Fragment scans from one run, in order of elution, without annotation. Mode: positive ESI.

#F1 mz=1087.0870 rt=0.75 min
mz,intensity
112.0387,4
120.0781,6
133.0942,3
166.0872,30
167.0898,8
188.0713,3
343.2028,8
355.1939,3
373.2029,3
577.2549,2
599.2473,3
774.7818,3
921.8251,3
922.0068,100
923.0127,27
924.0142,5
924.1201,3
925.0247,3
927.2531,2
927.7714,3

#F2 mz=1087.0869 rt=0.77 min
mz,intensity
70.9420,4
120.0798,11
147.0775,4
166.0844,32
167.0826,6
348.1682,7
359.1326,4
366.1890,3
471.2921,4
512.1954,3
529.3381,5
531.2808,3
569.2269,4
577.2418,6
599.2303,3
694.1984,4
921.8005,4
922.0101,100
923.0092,36
924.0141,4
925.0153,3
927.3257,3

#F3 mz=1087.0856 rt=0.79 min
mz,intensity
120.0805,2
166.0853,16
355.2029,2
361.1699,2
383.0563,2
490.2078,2
512.1972,2
529.1644,2
599.2362,4
766.2731,2
881.5566,2
902.1837,3
920.3269,2
921.8533,3
922.0107,100
923.0115,33
924.0110,6

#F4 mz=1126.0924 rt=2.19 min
mz,intensity
132.0825,12
188.0691,53
189.0721,16
203.0502,13
205.0977,100
206.0972,26
207.0723,9
207.1009,10
237.1132,10
242.1816,9
340.1401,10
350.1260,12
366.1666,10
401.2028,10
432.1840,10
472.1678,10
515.2280,11
542.1806,11
605.1785,11
680.3262,12
689.2477,10
721.3710,15
829.2594,10
906.3235,12
922.0150,44
922.2144,10
923.1277,12
1011.7203,10

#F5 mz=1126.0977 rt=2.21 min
mz,intensity
144.0767,8
170.0626,7
172.9785,8
188.0688,57
189.0733,8
190.0696,9
203.0489,10
205.0397,8
205.0969,100
206.0981,22
228.0789,9
251.0946,8
388.1410,8
472.1852,9
500.1827,7
500.9032,8
626.1909,8
646.3936,8
762.6735,9
878.1019,8
922.0076,22
922.0805,7
922.1437,8
943.9611,8
944.0107,7
944.9995,9
999.4910,7
1085.9581,7

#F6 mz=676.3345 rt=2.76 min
mz,intensity
147.0794,12
173.1251,10
197.1310,11
217.1150,16
229.1516,12
230.1142,14
244.1281,13
245.0745,12
274.0981,11
274.1377,13
302.1321,25
312.1546,15
322.1375,16
332.1437,43
358.1693,28
387.1870,9
456.1593,10
458.2199,16
459.2231,13
588.3091,10
611.8125,39
612.3138,22
612.8174,10
667.3224,16
667.8307,11
673.3110,11
674.3353,34
676.3307,100

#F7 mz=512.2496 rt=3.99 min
mz,intensity
91.0544,5
120.0818,9
121.0830,5
136.0748,22
183.1547,6
213.0860,16
215.1378,8
217.1326,24
229.1533,13
230.1127,100
231.1159,11
233.1285,19
245.1266,10
252.1352,5
261.1217,17
272.1602,7
284.1377,9
318.1455,5
329.1863,5
337.2243,20
338.2212,5
365.2208,13
399.1984,5
408.1891,7
430.7260,7
431.2263,6
500.2936,5
512.2510,7

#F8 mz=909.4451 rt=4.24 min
mz,intensity
127.1221,9
181.0929,8
183.1474,10
187.0968,8
203.1322,10
222.1436,9
227.1581,10
230.1124,13
245.1482,11
263.1365,9
270.1089,10
293.1531,9
294.1410,8
299.1742,9
365.2163,12
396.1619,8
504.4197,9
519.7639,8
520.2534,8
552.3767,15
630.3129,8
741.4077,9
747.4607,9
761.4169,9
796.3221,9
868.8544,9
882.3838,12
909.4469,100

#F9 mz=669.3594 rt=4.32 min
mz,intensity
87.0114,15
113.0701,15
120.0821,28
135.9046,15
136.0745,22
151.0653,16
157.0947,17
159.0929,21
183.1478,24
185.0764,15
211.1658,18
229.1554,45
240.1009,15
263.1406,41
265.0683,22
296.1387,15
314.1848,17
352.1263,15
359.8942,15
360.1900,100
361.1922,30
365.2275,16
397.6785,16
417.1865,14
433.3896,14
473.2709,21
474.9493,14
481.2411,14

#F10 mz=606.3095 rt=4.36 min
mz,intensity
84.0826,11
86.0986,11
102.0519,10
103.0726,13
116.0724,10
130.0457,11
136.0759,21
151.0067,10
164.1090,11
197.0974,12
199.1091,10
217.1296,17
229.1505,42
230.1137,100
236.1071,11
278.1559,11
280.1421,15
337.2206,12
342.1338,11
360.1940,19
365.2166,19
366.2160,11
379.1059,11
379.2298,11
385.1447,11
469.2263,11
594.3197,13
604.2887,12

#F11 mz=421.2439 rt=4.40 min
mz,intensity
130.0684,18
151.1227,100
152.1257,22
162.0705,13
166.0554,14
167.1227,13
179.1141,40
180.1258,15
184.9305,15
186.0351,15
186.0758,13
197.0919,13
199.0896,16
205.0748,13
205.0947,15
207.1114,78
208.1164,22
215.1367,37
246.1422,13
253.9883,17
255.1079,14
269.0969,15
274.9856,16
304.1668,13
322.1513,13
353.1008,13
364.1154,15
367.1145,13

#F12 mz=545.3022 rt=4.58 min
mz,intensity
86.0942,15
115.0894,14
116.0682,14
120.0793,16
136.0748,21
155.0800,23
173.1236,37
174.1283,16
202.1503,15
211.1082,15
229.1542,100
230.1130,13
235.1430,15
263.1527,15
264.1469,15
300.1516,16
300.1945,50
303.1727,22
339.0742,14
379.1320,14
383.2320,35
384.2228,15
409.1860,14
413.1525,14
415.1429,15
429.7535,14
451.9952,14
538.2720,14

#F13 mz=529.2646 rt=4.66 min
mz,intensity
60.0489,5
87.0578,8
127.0078,5
127.0817,7
155.0866,6
167.0895,5
183.1499,6
201.0465,5
227.1178,24
228.1254,8
229.1523,41
230.1634,10
240.0763,6
255.1123,100
256.1162,15
257.1170,6
283.1066,57
284.1089,10
316.0971,6
341.7074,6
371.1476,9
372.1671,11
380.1618,13
407.1295,6
414.1064,7
418.9954,7
429.6832,7
477.8261,6

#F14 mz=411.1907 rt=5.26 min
mz,intensity
87.9877,16
98.9730,12
124.9351,13
131.0011,50
133.0691,13
145.0476,18
149.0109,56
186.0596,13
188.0470,15
191.0224,100
200.1598,12
208.0204,12
210.0409,13
225.0986,12
228.9775,13
232.0500,15
232.9898,12
234.2477,13
241.0416,12
241.1002,12
244.1627,13
246.0237,14
270.0435,16
283.0813,14
297.0565,16
312.0388,15
317.1266,13
336.9873,12

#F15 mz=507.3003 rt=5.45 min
mz,intensity
120.0814,24
120.8407,10
177.0891,9
225.9790,9
254.1624,9
255.0442,12
264.1341,39
265.1382,19
266.1500,100
267.1474,18
273.0898,10
278.1458,14
284.1680,9
284.9906,10
285.1652,12
297.0253,12
317.8028,11
318.8491,12
320.1567,10
343.0682,11
344.9191,10
357.1426,9
367.0875,10
370.0185,15
388.1740,10
389.1969,13
405.0702,9
452.0074,11

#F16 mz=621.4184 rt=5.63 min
mz,intensity
84.0808,6
85.0698,7
97.9905,6
136.0530,6
167.1227,6
173.0779,5
195.1043,7
204.0569,5
210.9609,5
223.0453,7
227.1013,6
234.9967,7
241.1434,5
289.0187,5
301.1097,5
362.9329,5
395.0864,5
403.1923,5
422.2286,7
423.4427,9
454.0430,6
491.1674,6
502.1498,5
577.1041,6
588.2800,5
613.0286,6
619.5824,5
621.4193,100

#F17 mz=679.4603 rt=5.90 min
mz,intensity
116.0660,9
135.0047,9
161.1078,9
188.9613,10
223.0512,10
272.9587,9
282.0219,8
292.1363,9
310.0718,9
341.8803,9
356.0843,8
359.0577,8
363.9979,8
375.0375,10
378.9513,11
393.0383,7
423.0255,9
445.9800,9
489.8862,10
510.8830,10
516.9894,9
519.5192,9
526.5159,8
527.4926,9
578.2556,9
585.2992,7
674.3922,8
679.4581,100

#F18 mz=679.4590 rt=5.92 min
mz,intensity
90.0055,11
115.0872,13
151.0117,15
165.0629,13
175.0923,11
176.0827,13
194.1198,13
200.0697,14
216.1375,11
220.9867,12
298.1505,12
345.2038,15
349.1671,11
427.2145,10
444.9689,16
463.0591,13
466.0712,13
466.2128,13
491.0132,10
501.0368,12
510.2721,10
517.9030,14
526.4886,11
647.8704,10
663.9942,12
665.3780,10
677.1001,13
679.4574,100

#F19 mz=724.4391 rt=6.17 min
mz,intensity
166.9789,5
183.1695,5
185.1090,8
211.1833,8
261.1057,8
303.9763,6
316.2669,7
321.1146,7
415.2118,7
425.4619,6
431.4902,7
437.0746,6
437.1906,100
437.7107,5
438.1944,21
439.1986,5
439.2717,8
452.8494,6
453.1548,10
458.8253,6
479.1353,7
511.1257,6
542.0976,5
549.4819,6
573.2377,6
688.3769,5
691.3635,6
722.2527,6

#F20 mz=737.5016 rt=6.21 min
mz,intensity
50.9306,14
67.9275,12
133.0002,10
187.0314,9
191.1317,11
198.1677,10
217.0707,12
228.1389,11
234.1806,9
244.0879,10
247.0730,12
306.2783,9
323.3006,38
344.1665,13
345.1112,11
350.8889,11
432.1674,9
437.1926,38
438.1989,25
461.2681,9
467.2690,10
471.1574,9
507.1870,9
555.7247,11
605.2126,12
666.9374,8
722.3323,10
737.5019,100

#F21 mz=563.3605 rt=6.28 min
mz,intensity
155.8252,5
238.1152,4
273.2050,5
292.1669,79
292.2314,5
293.1704,19
294.0387,5
294.1808,100
294.2338,7
294.2701,6
294.2978,5
294.9624,5
294.9939,6
295.1844,19
296.1876,7
310.1763,12
311.1824,4
312.1925,5
333.2025,5
335.1285,5
353.0521,5
373.2071,4
395.9640,6
406.9651,5
437.1949,4
454.0725,6
531.2245,5
561.3060,5

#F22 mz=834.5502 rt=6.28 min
mz,intensity
129.0998,2
178.0614,2
292.1660,60
293.1707,15
294.1821,100
295.1861,23
296.1913,3
310.1757,7
312.1953,7
563.3524,6
564.3676,4
565.3721,5
566.3793,2

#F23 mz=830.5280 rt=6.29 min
mz,intensity
80.9408,3
160.0799,4
197.0081,4
247.7353,3
256.1854,3
272.1985,7
288.1961,3
289.0694,3
291.1789,3
292.1668,100
293.1677,14
294.1812,74
294.2409,6
295.1833,18
310.1714,10
312.1970,5
313.1915,3
424.7536,4
437.1450,4
560.3491,3
560.8359,3
561.3535,4
562.3458,4
563.3624,10
564.3623,4
565.3719,4
642.5278,4
737.0296,4

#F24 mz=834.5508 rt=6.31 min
mz,intensity
84.0789,2
93.0981,2
262.1441,2
272.1992,3
273.2084,3
288.2020,4
289.1970,2
292.1660,61
293.1691,18
294.1816,100
295.1832,27
295.2272,3
296.1887,5
310.1792,5
311.1797,3
312.1944,8
312.2598,2
313.1913,2
434.7665,3
530.1116,2
561.3367,2
563.3600,6
564.3639,6
565.3708,7

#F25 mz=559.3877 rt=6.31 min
mz,intensity
86.0923,9
129.1066,9
172.0854,9
175.1264,9
176.0657,10
184.9980,9
229.1548,10
270.1856,63
272.2002,81
272.2313,14
273.2020,26
273.2333,9
274.1988,10
275.0810,8
286.2080,9
288.1964,100
289.1954,30
292.1630,63
293.1678,11
294.1827,28
310.1769,9
312.1966,9
324.2210,9
328.2964,9
345.8761,9
369.9765,8
372.0826,8
397.9799,9

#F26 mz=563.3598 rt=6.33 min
mz,intensity
115.0402,5
136.1596,7
147.9903,7
157.0833,6
166.9787,6
213.0360,5
215.0544,6
221.0219,5
260.1587,6
261.9960,7
273.2075,11
274.2127,7
288.1945,11
289.1970,10
290.1484,5
292.0443,6
292.1657,32
293.1707,5
294.1476,6
294.1822,100
294.2635,6
295.1841,20
296.1900,7
310.1740,10
312.1927,10
437.1780,6
449.0285,6
561.3336,6

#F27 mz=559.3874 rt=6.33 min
mz,intensity
119.0467,12
125.0283,12
130.9972,11
131.9317,12
136.0506,12
159.0703,11
167.0249,17
185.0007,12
236.8285,18
239.9808,14
270.1826,26
270.2196,12
271.1420,15
272.2013,100
273.2009,21
276.9470,11
288.1948,90
288.2350,12
289.2050,41
291.2771,12
292.1646,45
294.1850,39
343.9304,11
376.0195,11
388.2524,12
424.9941,12
484.0251,19
515.3315,11

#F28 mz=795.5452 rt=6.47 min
mz,intensity
135.0323,9
155.0792,10
169.0143,10
191.0246,12
193.0576,11
270.8378,10
285.1083,11
286.1700,10
325.3281,11
342.0419,9
353.6949,13
359.2083,10
391.1566,12
454.0683,8
473.9406,9
491.9826,13
526.0552,8
558.0845,11
561.1601,8
576.1301,9
601.3653,8
619.1271,8
622.9863,9
714.2981,9
729.2250,10
744.9844,12
776.0502,8
795.5413,100

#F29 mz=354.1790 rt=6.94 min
mz,intensity
95.0848,13
97.0620,10
98.0634,11
110.1052,12
135.0047,9
155.1189,11
163.1454,10
163.8495,12
166.0401,13
186.9827,9
196.1721,9
198.1820,12
201.0552,13
209.0855,10
217.0856,9
223.1256,10
228.0280,11
240.0027,14
251.9839,11
253.1402,11
258.1366,9
260.9934,12
294.2758,9
324.3369,9
325.3320,10
336.3243,100
337.3340,23
352.3319,9

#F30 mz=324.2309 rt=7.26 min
mz,intensity
117.0553,19
120.0422,10
123.0667,12
133.0552,12
145.0834,12
149.0101,11
159.0695,38
160.0728,22
162.0552,13
168.0828,13
172.0742,88
172.1089,11
173.0805,33
177.0494,12
183.0654,12
184.0734,44
185.0804,34
196.0716,12
197.0834,12
198.0905,100
199.0969,34
200.1052,11
209.0766,13
211.0999,21
212.1172,16
226.1169,13
286.1194,11
324.2293,50

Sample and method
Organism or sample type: Pseudomonas aeruginosa
MS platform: maXis
Study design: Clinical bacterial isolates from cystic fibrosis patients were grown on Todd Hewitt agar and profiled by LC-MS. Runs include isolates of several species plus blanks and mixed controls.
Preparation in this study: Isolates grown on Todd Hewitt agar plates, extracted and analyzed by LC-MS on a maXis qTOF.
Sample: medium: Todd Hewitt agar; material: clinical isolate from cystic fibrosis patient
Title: CF Strains Todd Hewitt Agar
